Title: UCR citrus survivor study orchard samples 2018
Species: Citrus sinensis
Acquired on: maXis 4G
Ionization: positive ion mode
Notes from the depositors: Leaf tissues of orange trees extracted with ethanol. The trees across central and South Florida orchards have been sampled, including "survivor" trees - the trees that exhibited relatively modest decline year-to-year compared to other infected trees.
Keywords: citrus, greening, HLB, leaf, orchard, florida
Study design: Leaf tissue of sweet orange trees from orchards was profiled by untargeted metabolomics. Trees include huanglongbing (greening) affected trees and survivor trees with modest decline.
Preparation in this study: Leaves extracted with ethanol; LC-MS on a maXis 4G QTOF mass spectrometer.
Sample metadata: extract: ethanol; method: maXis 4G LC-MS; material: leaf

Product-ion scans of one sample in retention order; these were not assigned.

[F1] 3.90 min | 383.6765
81.0308   0.01; 119.0486   0.02; 137.0582   0.02; 169.0712   0.01; 201.0568   0.02; 205.0656   0.02; 213.0538   0.02; 215.0774   0.01; 230.0914   0.02; 239.0727   0.02; 243.0811   0.01; 244.1235   0.02; 255.1155   0.01; 257.0789   0.04; 271.0953   0.02; 277.0970   0.01; 295.1265   0.02; 298.1288   0.01; 313.1396   0.05; 314.1462   0.03; 347.1183   0.01; 354.6746   0.02; 360.6725   0.05; 361.6761   0.02; 362.0954   0.01; 367.1483   0.02; 368.6722   0.08; 369.1295   0.02; 369.1686   0.01; 369.6773   0.06; 370.6666   0.01; 374.6690   0.11; 375.1753   0.08; 375.6725   0.03; 380.1081   0.03; 383.6758   1.00

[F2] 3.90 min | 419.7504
86.0963   0.05; 112.0858   0.06; 139.1001   0.05; 167.0679   0.05; 181.0515   0.10; 191.0700   0.06; 193.1206   0.07; 211.1470   0.07; 217.1340   0.05; 249.1670   0.04; 253.1713   0.06; 259.0603   0.04; 263.0685   0.04; 283.6934   0.04; 297.6884   0.27; 298.1905   0.12; 306.2231   0.04; 314.6777   0.04; 317.7113   0.05; 327.2158   0.06; 332.2228   0.08; 346.2175   0.46; 346.7197   0.17; 347.2185   0.06; 348.7169   0.05; 357.2298   0.06; 363.2097   0.44; 363.7114   0.12; 371.2267   0.14; 371.7253   0.08; 384.2296   0.06; 405.7531   0.54; 406.2585   0.25; 406.7542   0.08; 407.2766   0.04; 419.7474   1.00

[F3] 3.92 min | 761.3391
133.0292   0.02; 137.0605   0.03; 149.0589   0.02; 153.0165   0.03; 167.0679   0.02; 175.0404   0.04; 177.0543   0.04; 178.0571   0.01; 190.1017   0.01; 207.0697   0.02; 265.0880   0.01; 273.0779   0.02; 293.0885   0.02; 325.1106   0.09; 326.1116   0.02; 336.1175   0.02; 337.1082   0.02; 339.1217   0.01; 352.1446   0.02; 355.1192   0.02; 383.6773   0.01; 384.1779   0.02; 389.1541   0.02; 472.2327   0.03; 473.2321   0.02; 487.1422   0.02; 488.1675   0.02; 529.2554   0.02; 586.2799   0.03; 620.2949   0.02; 676.3216   0.03; 677.3189   0.02; 733.3408   0.04; 734.3465   0.04; 735.3666   0.01; 761.3392   1.00

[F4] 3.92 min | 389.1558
130.0649   0.35; 136.0748   0.05; 140.0758   0.05; 151.0375   0.07; 153.0592   0.04; 161.0635   0.07; 163.0376   0.04; 167.0721   0.07; 169.0820   0.04; 173.0685   0.04; 177.0544   0.08; 189.0888   0.04; 191.0727   0.13; 192.0867   0.04; 195.0634   0.05; 209.0813   0.05; 217.0938   0.04; 231.0891   0.05; 248.1045   0.03; 265.0854   0.04; 275.0717   0.04; 277.0902   0.04; 282.0546   0.04; 300.1120   0.05; 305.0911   0.04; 341.1365   0.06; 349.1423   0.10; 355.1118   0.07; 356.0957   0.04; 359.1100   0.03; 360.1540   0.05; 362.1768   0.04; 370.0735   0.05; 377.0615   0.04; 387.1520   0.07; 389.1573   1.00

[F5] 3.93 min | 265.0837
116.0694   0.43; 118.0884   0.42; 131.0501   0.17; 141.0230   0.22; 155.0642   0.26; 156.0554   0.33; 167.0704   0.16; 172.1457   0.37; 173.0623   1.00; 175.0387   0.29; 177.0593   0.36; 190.0482   0.24; 192.0608   0.17; 205.1041   0.47; 216.0889   0.18; 218.0714   0.50; 222.1836   0.38; 224.1054   0.35; 225.0209   0.23; 229.0757   0.27; 231.0466   0.48; 235.0966   0.25; 240.1374   0.34; 248.1236   0.30

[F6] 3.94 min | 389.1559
135.0406   0.07; 137.0634   0.26; 151.0405   0.16; 159.1192   0.08; 167.0703   0.16; 177.0524   0.17; 181.0513   0.13; 184.1350   0.07; 187.0712   0.14; 189.0937   0.15; 191.0723   0.39; 209.0901   0.08; 225.0800   0.08; 232.1797   0.07; 234.0697   0.16; 235.0915   0.07; 247.0722   0.09; 248.0696   0.07; 251.1049   0.10; 255.0716   0.09; 266.0669   0.08; 267.0728   0.07; 274.1920   0.08; 278.0850   0.07; 287.0637   0.10; 293.0844   0.07; 310.1254   0.11; 319.0917   0.08; 327.1615   0.10; 337.1004   0.22; 349.1453   0.15; 351.1271   0.07; 357.1317   0.15; 369.1329   0.17; 375.1451   0.09; 389.1577   1.00

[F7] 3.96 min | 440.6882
116.9934   0.14; 124.0496   0.10; 128.0425   0.11; 130.0624   0.20; 133.0287   0.12; 149.0608   0.10; 150.0637   0.10; 181.9973   0.11; 185.1118   0.17; 189.0530   0.11; 204.1831   0.12; 208.0890   0.13; 211.1031   0.10; 228.0352   0.15; 233.0904   0.12; 239.1386   0.10; 257.0923   0.14; 269.1203   0.12; 270.0789   0.11; 288.0685   0.14; 305.0837   0.11; 338.6715   0.10; 341.0422   0.11; 366.1783   0.14; 388.1016   0.10; 392.1117   0.10; 394.6863   0.23; 408.6874   0.95; 409.1855   0.33; 409.6938   0.19; 410.6861   0.11; 426.3186   0.12; 430.2117   0.10; 431.6980   0.22; 438.2274   0.14; 440.6892   1.00

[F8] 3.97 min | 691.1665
99.0444   0.04; 137.0610   0.12; 151.0384   0.05; 153.0176   0.04; 167.0667   0.04; 173.1345   0.04; 177.0527   0.04; 181.0291   0.04; 192.0735   0.04; 201.0531   0.11; 202.0627   0.06; 213.0542   0.06; 234.0639   0.05; 261.0506   0.05; 273.0530   0.04; 277.0856   0.04; 290.0572   0.11; 291.0614   0.04; 295.0935   0.04; 297.1535   0.04; 305.0795   0.21; 306.0876   0.04; 325.1062   0.09; 337.0561   0.27; 337.1087   0.28; 338.0646   0.04; 338.1101   0.08; 339.1276   0.04; 355.1160   0.06; 369.1464   0.04; 372.1610   0.04; 379.0761   0.04; 395.1157   0.06; 579.1808   0.04; 689.1627   0.05; 691.1659   1.00

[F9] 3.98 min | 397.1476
79.0534   0.01; 86.0975   0.01; 121.0285   0.04; 136.0760   0.03; 138.0834   0.01; 140.0659   0.02; 151.0406   0.01; 166.0206   0.01; 166.0505   0.22; 167.0534   0.02; 177.1035   0.01; 178.1296   0.01; 181.0039   0.02; 197.0128   0.03; 201.0476   0.01; 207.0696   0.01; 209.0968   0.01; 229.0903   0.01; 237.1120   0.01; 239.0205   0.02; 297.0277   0.01; 315.1413   0.01; 325.1280   0.15; 326.1272   0.03; 327.1581   0.01; 331.0466   0.02; 337.1162   0.01; 349.0573   0.03; 355.1232   0.03; 366.1468   0.01; 369.0959   0.01; 371.0331   0.03; 377.1023   0.01; 386.1109   0.02; 395.2212   0.02; 397.1474   1.00

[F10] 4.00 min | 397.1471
97.0342   0.01; 119.0565   0.01; 136.0792   0.01; 137.0992   0.01; 146.1019   0.01; 149.0641   0.01; 155.0836   0.01; 165.0693   0.01; 166.0506   0.04; 167.0696   0.01; 177.0379   0.01; 181.0909   0.01; 183.0433   0.01; 201.1672   0.01; 229.0483   0.01; 233.1203   0.01; 235.0749   0.01; 253.1035   0.01; 254.0196   0.01; 264.1229   0.01; 267.0310   0.01; 281.0722   0.01; 285.1213   0.01; 295.6957   0.01; 325.1268   0.11; 326.1288   0.03; 327.1320   0.01; 331.0460   0.01; 337.1021   0.02; 349.0551   0.02; 357.1971   0.01; 359.0746   0.01; 380.1623   0.01; 386.1146   0.01; 395.1796   0.01; 397.1475   1.00

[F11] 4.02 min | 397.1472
109.0978   0.02; 116.9839   0.02; 125.0232   0.03; 131.0562   0.04; 177.0427   0.02; 185.0574   0.02; 189.1358   0.02; 194.0634   0.03; 199.1499   0.02; 201.1420   0.02; 208.9556   0.02; 219.1438   0.02; 227.0880   0.02; 230.0885   0.02; 243.1039   0.02; 264.1686   0.02; 264.9705   0.02; 267.0161   0.02; 272.0647   0.04; 282.0731   0.02; 295.0313   0.02; 303.0576   0.03; 304.1292   0.02; 311.0814   0.02; 325.1223   0.25; 326.1338   0.05; 327.1168   0.02; 335.1805   0.02; 339.1387   0.02; 345.0816   0.02; 354.0580   0.02; 384.7925   0.02; 386.1102   0.10; 395.1106   0.02; 395.1745   0.03; 397.1483   1.00

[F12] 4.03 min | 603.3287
81.0282   0.19; 125.0587   0.15; 137.0600   0.07; 145.0287   0.13; 163.1523   0.13; 177.0535   0.14; 191.0759   0.06; 205.0378   0.06; 207.0657   0.09; 209.0826   0.07; 243.0532   0.18; 243.1728   0.43; 259.0992   0.09; 281.0797   0.16; 287.0387   0.19; 299.0912   0.07; 301.2137   0.07; 345.2388   1.00; 346.2432   0.15; 347.2468   0.15; 349.1419   0.51; 355.1154   0.06; 355.1591   0.19; 377.1086   0.08; 397.1814   0.17; 398.1935   0.10; 406.1397   0.06; 441.1799   0.16; 488.1772   0.06; 517.2096   0.11; 541.1954   0.06; 551.2339   0.07; 559.2178   0.25; 560.2087   0.08; 600.2291   0.07; 601.2349   0.10

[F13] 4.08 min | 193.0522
89.0652   0.06; 101.0592   0.06; 105.0709   0.06; 125.9656   0.06; 128.0620   0.05; 131.0517   0.06; 133.0288   0.23; 133.0830   0.06; 135.0482   0.04; 136.0494   0.13; 143.0273   0.06; 150.0296   0.05; 152.0298   0.15; 153.0728   0.04; 155.9680   0.05; 165.0495   0.04; 169.0337   0.04; 170.0421   0.38; 175.1104   0.03; 176.0657   0.07; 177.0972   0.04; 178.0253   0.17; 178.0567   0.08; 179.0448   0.06; 193.0501   1.00

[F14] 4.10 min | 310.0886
83.0181   0.16; 93.0671   0.33; 107.0844   0.34; 112.9899   0.15; 119.0841   0.22; 124.9906   0.17; 133.1006   0.35; 135.0853   0.17; 135.1201   0.16; 139.1081   0.18; 149.1335   0.22; 151.1093   0.21; 159.0039   0.15; 159.1200   0.28; 161.1022   0.15; 163.0375   0.50; 167.0895   0.15; 197.0390   0.15; 207.1440   0.15; 213.0184   0.15; 229.0793   0.22; 243.0663   0.17; 248.0585   0.33; 251.0661   0.21; 257.0621   0.25; 265.2157   0.16; 266.0705   0.60; 267.0865   0.42; 275.1983   1.00; 278.3410   0.15; 280.0655   0.17; 280.0951   0.15; 288.0963   0.21; 290.0806   0.15; 293.2326   0.29; 297.1009   0.19

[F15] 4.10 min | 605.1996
81.0316   0.14; 125.0586   0.11; 135.1134   0.07; 177.0527   0.08; 203.1821   0.07; 207.0714   0.07; 217.0473   0.07; 223.0939   0.07; 243.0458   0.13; 243.1702   0.47; 244.1750   0.09; 251.0334   0.07; 257.0458   0.07; 259.0932   0.07; 281.0698   0.09; 292.0718   0.11; 311.1272   0.07; 327.1535   0.07; 345.1377   0.08; 345.2398   0.73; 346.2409   0.09; 349.1428   0.62; 350.1495   0.11; 351.2110   0.14; 360.7221   0.08; 386.1075   0.12; 397.1824   0.11; 410.1363   0.16; 441.1711   0.08; 491.1395   0.07; 517.1937   0.15; 559.2150   0.15; 560.2053   0.08; 560.2272   0.07; 603.2045   1.00; 605.2064   0.56

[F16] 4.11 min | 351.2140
121.0279   0.01; 138.0543   0.01; 151.0115   0.01; 151.0374   0.01; 168.9949   0.01; 179.0246   0.01; 191.0381   0.01; 197.0842   0.01; 197.9193   0.01; 205.0620   0.01; 207.0559   0.01; 212.0344   0.01; 219.0644   0.01; 233.0549   0.01; 242.0450   0.01; 263.0514   0.01; 263.0756   0.01; 267.0064   0.01; 269.0706   0.01; 273.0638   0.01; 277.0849   0.01; 287.1147   0.01; 288.1547   0.01; 293.1733   0.01; 306.0981   0.02; 308.0942   0.01; 313.0354   0.01; 314.1550   0.01; 319.0979   0.01; 321.2863   0.01; 331.0457   0.01; 333.1992   0.02; 346.3197   0.01; 349.1432   0.23; 349.1966   0.02; 351.2151   1.00

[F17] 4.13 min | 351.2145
95.0555   0.03; 97.0276   0.03; 105.0332   0.03; 107.0840   0.03; 135.1170   0.03; 150.0643   0.03; 153.1311   0.02; 165.0570   0.03; 166.0870   0.04; 189.2264   0.02; 191.0157   0.03; 196.0207   0.03; 212.1289   0.02; 219.0994   0.03; 228.1220   0.03; 259.0941   0.06; 268.1183   0.02; 273.0245   0.03; 273.0757   0.03; 281.0712   0.04; 287.0532   0.03; 297.0355   0.03; 303.0677   0.03; 309.1611   0.04; 315.1603   0.03; 317.1022   0.03; 320.9081   0.04; 327.1000   0.02; 331.1624   0.03; 339.0355   0.03; 342.1010   0.03; 349.0546   0.11; 349.0951   0.06; 349.1407   0.81; 349.1906   0.03; 351.2147   1.00

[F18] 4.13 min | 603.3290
81.0311   0.28; 107.0879   0.10; 125.0583   0.41; 163.0779   0.07; 163.1503   0.13; 183.0975   0.08; 207.0736   0.07; 211.0821   0.08; 213.0638   0.07; 226.0748   0.07; 227.0702   0.08; 229.0874   0.16; 243.1747   0.26; 272.0951   0.09; 281.0757   0.19; 293.0834   0.08; 299.0934   0.07; 311.1669   0.09; 327.1602   0.17; 328.1537   0.09; 333.1227   0.08; 337.1063   0.08; 345.2399   1.00; 346.2405   0.11; 349.1404   0.69; 350.1260   0.09; 356.1555   0.09; 395.1852   0.08; 406.1144   0.07; 433.9200   0.07; 434.0765   0.07; 474.7193   0.16; 549.2112   0.07; 601.2276   0.08; 601.2744   0.07; 601.3167   0.07

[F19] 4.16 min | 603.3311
81.0303   0.10; 121.1019   0.08; 125.0575   0.22; 133.0997   0.09; 147.0437   0.30; 163.1469   0.08; 167.0694   0.11; 201.0132   0.06; 209.9918   0.06; 210.1016   0.06; 213.0567   0.06; 227.1051   0.06; 243.0961   0.06; 243.1750   0.29; 244.1809   0.14; 280.1288   0.06; 281.0756   0.09; 282.0804   0.09; 299.1332   0.07; 314.0755   0.07; 317.3071   0.07; 325.0670   0.10; 327.1574   0.06; 333.0919   0.06; 345.2408   1.00; 346.2497   0.19; 347.2421   0.10; 349.0752   0.08; 349.1407   0.42; 369.1087   0.06; 369.1314   0.05; 386.0695   0.06; 395.1227   0.08; 440.0905   0.08; 467.6552   0.06; 554.2026   0.07

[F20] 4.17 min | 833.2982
119.0856   0.06; 137.0621   0.11; 149.0587   0.09; 161.0592   0.08; 163.0736   0.10; 175.0364   0.37; 177.0519   0.12; 201.0538   0.07; 205.0473   0.22; 207.0655   0.15; 218.0529   0.09; 226.0567   0.07; 242.0811   0.08; 243.1716   0.08; 271.0941   0.06; 281.0996   0.08; 324.1287   0.10; 351.0933   0.07; 369.1233   0.06; 392.1157   0.06; 414.0990   0.07; 425.1146   0.09; 440.1430   0.11; 441.1510   0.09; 453.1507   0.10; 474.7255   0.08; 479.1496   0.07; 492.6009   0.07; 605.1889   0.10; 606.6810   0.08; 609.2222   0.09; 687.7437   0.08; 719.7375   0.07; 764.3515   0.07; 831.2844   0.57; 833.2990   1.00

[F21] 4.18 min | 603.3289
81.0310   0.25; 82.0327   0.11; 95.0877   0.08; 126.0592   0.13; 153.0622   0.10; 163.0390   0.15; 163.1475   0.09; 167.0680   0.35; 168.0703   0.09; 203.1717   0.10; 209.0802   0.11; 229.0880   0.20; 233.0771   0.10; 242.0790   0.10; 243.1684   0.51; 244.1764   0.19; 258.1102   0.08; 259.0953   0.11; 263.0676   0.11; 281.0787   0.15; 309.0677   0.08; 310.0810   0.10; 316.0450   0.11; 345.1821   0.10; 345.2391   1.00; 346.2415   0.18; 349.0509   0.10; 349.1421   0.51; 371.1194   0.10; 376.1112   0.10; 387.1155   0.14; 408.1235   0.11; 474.7268   0.17; 509.1892   0.09; 518.2424   0.09; 601.3160   0.11

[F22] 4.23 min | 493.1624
109.0372   0.04; 156.0922   0.03; 161.0581   0.03; 173.0938   0.03; 175.0377   0.04; 177.0617   0.07; 192.0766   0.04; 229.0832   0.05; 235.1273   0.04; 243.1029   0.05; 245.1165   0.03; 246.1216   0.03; 251.0697   0.35; 252.0746   0.05; 264.0668   0.06; 264.9862   0.04; 265.0860   1.00; 266.0854   0.16; 267.1041   0.30; 268.1043   0.04; 272.9034   0.03; 277.0758   0.03; 279.1334   0.03; 281.0800   0.04; 282.0921   0.03; 283.1020   0.06; 285.1106   0.06; 286.0218   0.03; 303.7299   0.03; 356.2688   0.04; 358.1096   0.06; 376.1406   0.04; 380.1096   0.03; 468.9692   0.03; 491.1252   0.04; 491.1989   0.04

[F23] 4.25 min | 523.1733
82.0718   0.08; 124.0117   0.07; 127.0372   0.07; 133.0625   0.07; 177.1647   0.08; 178.0614   0.07; 199.0674   0.08; 201.0007   0.08; 207.0662   0.09; 225.1347   0.08; 229.0847   0.17; 241.0907   0.07; 259.0966   0.13; 265.0835   1.00; 266.0479   0.07; 266.0794   0.13; 266.1029   0.08; 266.1690   0.08; 267.1018   0.31; 281.0792   0.61; 281.1430   0.14; 282.0754   0.11; 295.1543   0.08; 297.1159   0.07; 297.1574   0.08; 314.1442   0.07; 316.1370   0.08; 328.1233   0.07; 363.0557   0.07; 394.1360   0.07; 401.1002   0.08; 405.1145   0.08; 427.1150   0.08; 433.1299   0.07; 476.6501   0.11; 521.2053   0.14

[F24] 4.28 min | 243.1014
83.0860   0.04; 128.0613   0.05; 129.0683   0.05; 131.0495   0.25; 132.0555   0.03; 143.0458   0.03; 145.0635   0.04; 152.0600   0.03; 155.0849   0.07; 159.0442   0.07; 160.0485   0.03; 169.0643   0.04; 173.0583   0.08; 175.0394   0.15; 176.0456   0.04; 177.0520   0.07; 180.1764   0.03; 184.0916   0.04; 187.0397   0.30; 187.0786   0.04; 189.0546   0.70; 190.0596   0.11; 199.0396   0.04; 200.0713   0.04; 201.0541   0.24; 202.0624   0.04; 203.0724   0.06; 210.0698   0.03; 211.0770   0.04; 213.0538   0.04; 214.0697   0.03; 215.0713   0.04; 225.0946   0.03; 226.1763   0.04; 227.0571   0.03; 243.1031   1.00

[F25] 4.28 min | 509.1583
107.0878   0.03; 119.0863   0.06; 131.0852   0.04; 137.0576   0.03; 161.0606   0.04; 175.0735   0.03; 177.0568   0.05; 198.1077   0.04; 205.0518   0.03; 211.1532   0.03; 229.0818   0.05; 245.1187   0.04; 251.0698   0.44; 252.0723   0.10; 265.0826   0.15; 269.0777   0.03; 280.1218   0.03; 281.0791   1.00; 281.1383   0.04; 281.3148   0.03; 282.0818   0.17; 283.1012   0.03; 295.1307   0.03; 299.0896   0.17; 300.0959   0.06; 303.1275   0.03; 304.2214   0.03; 335.0716   0.04; 336.1664   0.03; 354.0968   0.04; 373.1266   0.04; 425.6598   0.03; 471.1689   0.03; 489.2018   0.04; 490.2250   0.06; 507.2326   0.07

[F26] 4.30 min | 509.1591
85.0284   0.04; 95.0474   0.02; 177.0515   0.03; 187.1436   0.02; 195.0759   0.03; 213.1609   0.03; 229.0877   0.04; 243.0580   0.03; 243.1022   0.03; 251.0679   0.61; 252.0727   0.08; 255.0208   0.03; 263.1073   0.02; 265.0866   0.16; 266.0749   0.02; 267.1039   0.03; 269.0806   0.09; 281.0803   1.00; 282.0863   0.10; 289.0577   0.11; 294.1573   0.04; 297.1245   0.03; 299.0873   0.08; 309.1124   0.02; 309.1808   0.02; 322.1126   0.03; 336.1600   0.03; 354.6581   0.02; 402.9012   0.02; 425.6894   0.03; 459.1671   0.02; 471.2063   0.02; 488.6632   0.03; 507.1612   0.03; 507.2234   0.07; 509.1577   0.05

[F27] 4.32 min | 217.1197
84.9572   0.09; 125.0064   0.15; 134.1069   0.16; 138.0084   0.15; 139.0335   0.08; 143.0242   0.15; 145.0984   0.24; 147.0806   0.08; 152.0289   0.43; 153.0192   0.10; 156.0444   0.14; 157.0328   0.09; 159.0615   0.13; 159.1156   0.15; 161.0342   0.28; 161.1344   0.12; 170.0454   0.17; 170.0945   0.15; 173.0450   0.13; 175.0393   0.21; 175.1433   0.11; 176.0404   0.12; 177.0062   0.17; 179.0478   0.24; 182.0526   0.15; 184.0509   0.13; 185.0667   0.13; 189.0047   0.09; 193.0556   0.38; 194.0497   0.15; 199.0962   0.11; 199.1514   0.09; 201.0431   0.29; 201.1612   0.13; 202.0468   0.14; 217.1218   1.00

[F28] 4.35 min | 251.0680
114.9707   0.09; 135.1120   0.08; 147.0802   0.06; 155.0090   0.06; 159.7976   0.02; 166.0830   0.10; 173.9065   0.07; 177.1260   0.06; 180.9923   0.05; 197.0639   0.05; 214.0422   0.04; 223.9208   0.02; 234.1196   0.07; 251.0686   1.00

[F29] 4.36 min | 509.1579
98.9839   0.03; 99.0396   0.03; 107.0482   0.03; 159.0654   0.04; 165.0736   0.03; 171.0336   0.03; 185.1209   0.03; 209.0711   0.03; 228.0813   0.03; 229.0882   0.03; 245.1681   0.03; 251.0684   0.62; 252.0678   0.07; 259.0963   0.06; 265.0865   0.16; 267.1950   0.03; 269.0800   0.08; 280.1329   0.03; 281.0779   1.00; 281.1494   0.03; 282.0815   0.20; 283.0971   0.53; 284.0992   0.15; 285.0235   0.03; 285.1017   0.05; 289.0524   0.06; 299.0862   0.20; 300.0899   0.04; 309.0611   0.03; 384.1223   0.03; 386.1338   0.03; 432.1835   0.03; 465.2288   0.03; 485.1608   0.03; 489.1954   0.04; 507.2231   0.22

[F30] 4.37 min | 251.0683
96.0905   0.06; 113.0603   0.13; 120.0422   0.08; 120.0783   0.07; 128.0669   0.06; 132.0513   0.08; 135.1057   0.03; 139.0412   0.08; 155.0728   0.07; 164.9435   0.05; 182.1159   0.06; 195.0606   0.04; 199.0561   0.06; 203.1799   0.10; 204.0697   0.09; 211.1339   0.09; 251.0675   1.00
